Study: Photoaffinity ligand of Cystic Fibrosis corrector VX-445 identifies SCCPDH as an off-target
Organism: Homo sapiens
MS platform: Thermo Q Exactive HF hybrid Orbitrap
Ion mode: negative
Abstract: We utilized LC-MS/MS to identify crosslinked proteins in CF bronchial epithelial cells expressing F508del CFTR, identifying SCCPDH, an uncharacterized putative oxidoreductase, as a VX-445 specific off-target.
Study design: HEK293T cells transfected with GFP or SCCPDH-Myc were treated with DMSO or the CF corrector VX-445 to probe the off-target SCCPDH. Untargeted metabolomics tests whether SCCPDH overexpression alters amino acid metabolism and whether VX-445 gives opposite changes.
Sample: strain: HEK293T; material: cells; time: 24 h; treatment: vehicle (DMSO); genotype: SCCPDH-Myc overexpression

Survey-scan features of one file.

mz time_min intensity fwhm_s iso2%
384.994 1.49 5.8e4 3 -
524.300 1.49 5.1e4 3 -
363.029 1.49 3.3e4 7 -
477.002 1.49 3.0e4 4 -
441.020 1.49 2.8e4 4 -
330.986 1.49 2.5e4 3 -
397.013 1.49 2.5e4 5 -
599.321 1.50 9.8e4 4 -
367.003 1.50 8.7e4 5 -
199.007 1.50 4.5e4 4 -
597.306 1.50 3.8e4 3 -
127.000 1.50 3.4e4 6 -
220.988 1.50 2.6e4 5 -
123.901 1.50 2.4e4 3 -
345.002 1.50 2.3e4 5 -
350.992 1.50 2.3e4 7 -
307.112 1.50 7.0e4 4 -
379.004 1.50 3.2e4 4 -
409.014 1.50 3.1e4 5 -
411.010 1.50 2.5e4 20 -
393.019 1.50 2.2e4 12 -
106.041 1.51 5.6e4 3 -
115.039 1.51 5.3e4 7 -
201.076 1.52 7.5e4 13 -
121.029 1.52 5.0e4 11 -
173.926 1.53 3.2e4 8 -
165.019 1.56 1.2e5 10 -
106.041 1.56 1.0e5 2 -
143.071 1.57 8.5e4 7 -
160.841 1.57 4.6e4 6 -
162.838 1.57 4.4e4 5 -
115.920 1.59 3.8e4 9 -
145.086 1.59 3.4e4 14 -
98.025 1.59 2.7e4 4 -
145.050 1.59 2.3e5 6 -
101.060 1.59 3.2e4 5 -
157.050 1.60 3.2e4 6 -
140.985 1.61 2.5e4 9 -
144.923 1.61 3.0e4 24 -
106.041 1.63 7.3e4 1 -
209.045 1.64 2.5e4 4 -
117.055 1.67 2.1e5 5 -
101.024 1.67 1.8e5 4 -
445.012 1.67 2.3e4 27 -
831.597 1.67 4.2e4 12 -
337.029 1.67 3.8e4 27 -
241.989 1.67 3.1e4 4 -
387.026 1.67 3.9e4 53 -
373.010 1.68 6.1e4 33 -
777.550 1.68 4.4e4 9 -
109.040 1.68 2.6e4 23 -
804.578 1.68 2.0e5 12 -
192.989 1.68 4.1e4 33 -
417.017 1.68 2.7e4 26 -
174.998 1.68 2.5e4 23 -
273.017 1.69 5.7e4 24 -
298.996 1.69 2.4e4 25 -
257.005 1.69 2.3e4 17 -
245.103 1.69 1.6e5 6 -
742.541 1.69 7.9e4 7 -
241.010 1.69 5.7e4 23 -
790.599 1.69 4.0e4 13 -
289.012 1.69 2.6e4 28 -
701.534 1.69 2.3e4 7 -
106.040 1.70 1.4e5 1 -
805.582 1.70 9.4e4 13 -
447.027 1.70 2.8e4 38 -
473.004 1.70 2.7e4 25 -
243.078 1.70 4.2e4 9 -
830.594 1.70 7.3e4 12 -
223.000 1.70 3.4e4 39 -
762.567 1.70 2.5e4 13 -
449.023 1.70 2.3e4 21 -
355.020 1.71 6.0e4 46 -
164.035 1.71 4.6e4 6 -
303.007 1.71 3.0e4 53 -
435.007 1.71 2.8e4 30 -
353.004 1.71 2.8e4 53 -
165.055 1.71 2.6e4 6 -
533.042 1.71 2.5e4 18 -
212.998 1.71 2.4e4 3 -
463.003 1.71 2.4e4 21 -
440.998 1.71 2.3e4 28 -
716.525 1.71 8.6e4 6 -
700.530 1.71 4.6e4 8 -
437.023 1.71 4.2e4 31 -
451.039 1.71 2.8e4 19 -
274.996 1.71 2.5e4 27 -
204.989 1.72 2.4e4 49 -
185.962 1.72 2.4e4 3 -
172.097 1.72 3.8e4 4 -
73.029 1.73 8.2e4 4 -
455.014 1.73 3.8e4 37 -
305.023 1.73 4.2e4 20 -
501.036 1.73 2.8e4 10 -
255.026 1.73 2.4e4 18 -
744.557 1.74 4.1e4 6 -
71.014 1.74 3.1e4 4 -
369.035 1.74 2.8e4 12 -
551.033 1.74 2.4e4 25 -
